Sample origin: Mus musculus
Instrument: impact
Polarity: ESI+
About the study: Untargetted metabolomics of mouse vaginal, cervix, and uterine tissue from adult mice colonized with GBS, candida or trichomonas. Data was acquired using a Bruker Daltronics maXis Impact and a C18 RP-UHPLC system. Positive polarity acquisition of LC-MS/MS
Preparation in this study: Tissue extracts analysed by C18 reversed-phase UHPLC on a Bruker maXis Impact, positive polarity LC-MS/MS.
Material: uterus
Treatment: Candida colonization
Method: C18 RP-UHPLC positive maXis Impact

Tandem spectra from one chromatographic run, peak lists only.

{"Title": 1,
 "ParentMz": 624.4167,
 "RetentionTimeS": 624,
 "moz": [624.4188,622.0221,558.0109,540.0005,477.9846],
 "RelativeIntensity": [6,100,4,11,4]}

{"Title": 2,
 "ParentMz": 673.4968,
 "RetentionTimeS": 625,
 "moz": [673.4937,671.4451,389.2200,333.2024,226.9488,184.0723],
 "RelativeIntensity": [100,13,4,10,7,5]}

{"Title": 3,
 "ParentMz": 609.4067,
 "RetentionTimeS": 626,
 "moz": [609.4082,589.4695,277.2059,129.9868],
 "RelativeIntensity": [100,2,3,5]}

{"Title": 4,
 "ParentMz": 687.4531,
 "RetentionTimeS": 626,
 "moz": [687.4587,685.5831,685.5068,685.4382,684.5824,684.5225,349.2344,226.9488,184.0705],
 "RelativeIntensity": [100,21,11,9,25,19,6,4,7]}

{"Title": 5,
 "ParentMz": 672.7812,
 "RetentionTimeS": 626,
 "moz": [672.7838,670.4597,669.4344,389.2305,333.1982,265.9611,226.9497],
 "RelativeIntensity": [100,7,5,5,4,6,3]}

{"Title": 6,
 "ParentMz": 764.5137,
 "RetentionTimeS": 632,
 "moz": [764.5213,626.5060,625.5086,624.5010,623.4980,354.2763,313.2709,184.0698],
 "RelativeIntensity": [3,4,17,42,100,5,5,18]}

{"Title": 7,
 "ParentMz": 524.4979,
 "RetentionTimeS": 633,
 "moz": [522.5892,506.4837,269.2574,268.2585,265.2723,264.2626,252.2551,251.2534,250.2509,238.2501],
 "RelativeIntensity": [11,5,4,19,4,15,4,18,100,13]}

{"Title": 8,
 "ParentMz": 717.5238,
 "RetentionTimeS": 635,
 "moz": [717.5219,715.5035,630.4802,629.4691,462.2868,461.2802,383.3127,336.2162,335.2146,184.0714],
 "RelativeIntensity": [100,3,3,4,2,8,2,3,14,3]}

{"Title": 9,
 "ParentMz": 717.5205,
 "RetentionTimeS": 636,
 "moz": [717.5211,715.5046,630.4688,629.4608,577.5141,461.2824,383.3125,336.2244,335.2168,184.0696],
 "RelativeIntensity": [100,11,3,4,2,7,6,2,15,3]}

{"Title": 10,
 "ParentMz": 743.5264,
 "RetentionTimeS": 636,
 "moz": [741.5130,605.5379,604.5256,603.5361,600.5032,599.4997,461.2818,335.2122,226.9544,184.0722],
 "RelativeIntensity": [53,30,32,100,30,89,56,53,26,66]}

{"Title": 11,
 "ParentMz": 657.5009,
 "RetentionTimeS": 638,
 "moz": [657.4998,655.4813,654.6087,375.2478,321.2365,320.2278,319.2232,283.2612,276.2244,264.2663],
 "RelativeIntensity": [100,10,2,3,4,3,11,5,2,5]}

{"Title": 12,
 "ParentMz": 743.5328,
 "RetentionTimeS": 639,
 "moz": [743.5386,741.5218,670.4049,599.4948,461.2826,409.3319,336.2253,335.2160,226.9474,184.0709],
 "RelativeIntensity": [100,27,4,10,5,5,4,17,4,11]}

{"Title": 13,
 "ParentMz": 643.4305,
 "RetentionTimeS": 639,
 "moz": [643.4331,641.9006,641.4751,641.4078,359.2288],
 "RelativeIntensity": [100,6,10,6,5]}

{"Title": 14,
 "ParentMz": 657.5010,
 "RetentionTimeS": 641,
 "moz": [657.5016,655.6053,655.4919,654.6002,375.2455,319.2207,311.2913,297.2767,283.2603,269.2442],
 "RelativeIntensity": [100,4,6,6,6,19,6,7,11,5]}

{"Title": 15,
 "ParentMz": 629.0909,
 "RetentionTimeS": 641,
 "moz": [629.0905,530.3730,389.2470,375.2487,319.2209,313.2719,255.2300,226.9478,158.9646,90.9768],
 "RelativeIntensity": [100,2,2,4,6,3,2,3,3,2]}

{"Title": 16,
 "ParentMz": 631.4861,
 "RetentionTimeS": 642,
 "moz": [631.4842,629.7623,629.4247,629.0903,628.7556,586.4351,530.3722,319.2241,226.9495,158.9624],
 "RelativeIntensity": [29,28,67,100,82,5,5,4,14,8]}

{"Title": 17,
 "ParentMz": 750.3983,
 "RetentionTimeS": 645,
 "moz": [713.3799,712.3766,711.3751,710.3788,709.3748,709.2559],
 "RelativeIntensity": [4,18,62,53,100,3]}

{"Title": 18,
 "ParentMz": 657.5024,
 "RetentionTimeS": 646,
 "moz": [657.5015,655.5959,654.6030,319.2230,311.2901,297.2767,284.2614,283.2603,269.2494,158.9625],
 "RelativeIntensity": [100,3,8,11,7,9,5,19,6,4]}

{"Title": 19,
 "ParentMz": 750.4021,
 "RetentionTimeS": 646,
 "moz": [712.3813,711.3750,710.3773,709.3743,385.2671,146.9794],
 "RelativeIntensity": [19,56,61,100,5,4]}

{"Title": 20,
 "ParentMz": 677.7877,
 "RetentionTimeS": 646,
 "moz": [677.7888,675.5002,397.2302,341.2041],
 "RelativeIntensity": [100,5,4,8]}

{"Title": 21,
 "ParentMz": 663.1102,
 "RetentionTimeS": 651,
 "moz": [663.1110,660.5222,659.5316,560.4962,311.2860,129.9867],
 "RelativeIntensity": [100,4,5,12,5,5]}

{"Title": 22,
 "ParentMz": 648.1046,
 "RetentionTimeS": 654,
 "moz": [648.1055,560.4974],
 "RelativeIntensity": [100,6]}

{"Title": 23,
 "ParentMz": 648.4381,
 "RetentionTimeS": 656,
 "moz": [648.4372,645.4860,645.4334],
 "RelativeIntensity": [100,2,3]}

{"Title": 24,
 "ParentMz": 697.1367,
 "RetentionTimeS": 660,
 "moz": [697.1354,648.4431,561.4938,560.5007,312.2915,311.2955,226.9492,158.9602],
 "RelativeIntensity": [100,6,7,12,7,10,15,8]}

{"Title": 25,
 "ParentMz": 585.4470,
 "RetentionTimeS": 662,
 "moz": [585.4433,583.4236,529.3817,226.9437,158.9611],
 "RelativeIntensity": [100,10,7,4,7]}

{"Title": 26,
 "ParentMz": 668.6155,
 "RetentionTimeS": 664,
 "moz": [668.6163,667.1104,648.7786,648.4363,648.1003,312.2947,311.2917,284.2657,283.2597,226.9496],
 "RelativeIntensity": [32,7,8,7,7,22,100,11,79,15]}

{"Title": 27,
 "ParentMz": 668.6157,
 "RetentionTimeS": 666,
 "moz": [668.6142,666.7861,648.4372,312.2953,311.2917,284.2638,283.2610,226.9488,158.9632],
 "RelativeIntensity": [47,8,4,22,100,20,96,17,7]}

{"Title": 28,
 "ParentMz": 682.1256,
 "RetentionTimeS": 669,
 "moz": [682.1270,679.4404,613.4836,413.2252],
 "RelativeIntensity": [100,6,6,6]}

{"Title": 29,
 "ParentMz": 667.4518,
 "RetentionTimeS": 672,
 "moz": [667.4514,312.2977,311.2909,284.2634,283.2603,226.9470,158.9630],
 "RelativeIntensity": [100,12,71,16,80,8,4]}

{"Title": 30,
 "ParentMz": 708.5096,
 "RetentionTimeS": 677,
 "moz": [665.4559,664.4555,663.4501,608.3892,607.3899,552.3303,551.3244,496.2697,495.2617,439.2033],
 "RelativeIntensity": [7,35,77,49,100,35,73,28,58,14]}
